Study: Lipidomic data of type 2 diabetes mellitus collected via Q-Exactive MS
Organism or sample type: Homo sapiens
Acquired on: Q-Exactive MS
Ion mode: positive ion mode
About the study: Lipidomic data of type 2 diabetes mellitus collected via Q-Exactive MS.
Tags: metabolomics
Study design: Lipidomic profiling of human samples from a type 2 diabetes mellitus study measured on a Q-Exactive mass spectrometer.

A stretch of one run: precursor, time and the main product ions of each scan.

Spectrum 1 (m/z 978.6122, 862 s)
[184.073,100]
[784.584,26]
[86.097,16]
[125.000,10]
[785.587,5]
[185.077,2]
[71.074,1]
[104.107,1]
[98.984,1]

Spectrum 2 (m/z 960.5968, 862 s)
[184.073,100]
[766.573,25]
[86.097,16]
[125.000,10]
[767.574,4]
[185.077,2]
[104.107,2]
[71.073,1]

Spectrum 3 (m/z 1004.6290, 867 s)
[184.073,100]
[810.600,31]
[86.097,16]
[125.000,10]
[811.603,6]
[185.077,2]
[98.985,1]
[90.068,1]
[71.074,1]
[104.107,1]

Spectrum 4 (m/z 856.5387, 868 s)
[184.073,100]
[86.097,16]
[125.000,11]
[856.533,8]
[185.077,4]
[92.022,3]
[60.082,3]
[71.074,2]
[104.107,1]

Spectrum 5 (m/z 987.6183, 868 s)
[184.073,100]
[86.097,20]
[792.587,16]
[793.592,14]
[125.000,10]
[794.599,6]
[185.077,4]
[98.984,2]
[71.074,2]
[104.107,2]
[596.560,1]

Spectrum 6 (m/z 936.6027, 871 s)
[184.073,100]
[742.574,27]
[86.097,16]
[125.000,9]
[743.579,5]
[185.076,1]

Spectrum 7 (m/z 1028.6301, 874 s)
[184.073,100]
[834.600,30]
[86.097,18]
[125.000,11]
[835.603,6]
[98.984,2]
[185.077,2]
[104.107,1]

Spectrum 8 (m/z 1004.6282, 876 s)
[184.073,100]
[810.600,29]
[86.097,17]
[125.000,9]
[811.603,6]
[185.076,2]
[98.984,2]
[71.074,1]
[90.068,1]
[104.107,1]

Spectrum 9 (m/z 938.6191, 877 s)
[184.073,100]
[744.589,24]
[86.097,15]
[125.000,9]
[745.592,4]
[185.077,2]
[104.107,2]
[71.074,1]

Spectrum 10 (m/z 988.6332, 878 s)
[184.073,100]
[794.605,32]
[86.097,18]
[125.000,11]
[795.610,6]
[185.077,3]
[793.585,2]
[104.107,2]
[71.074,2]
[92.019,1]

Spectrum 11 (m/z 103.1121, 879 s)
[61.029,100]
[53.003,41]
[74.097,36]
[58.066,17]
[60.045,16]
[59.050,14]
[60.053,7]
[92.020,7]
[67.990,6]
[72.082,4]
[55.019,3]
[84.081,2]
[92.025,2]
[53.998,2]
[51.995,1]
[85.984,1]

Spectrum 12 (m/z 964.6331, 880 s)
[184.073,100]
[770.605,27]
[86.097,16]
[125.000,9]
[771.610,5]
[185.077,3]
[104.108,2]
[92.023,1]
[769.586,1]
[98.984,1]
[71.073,1]
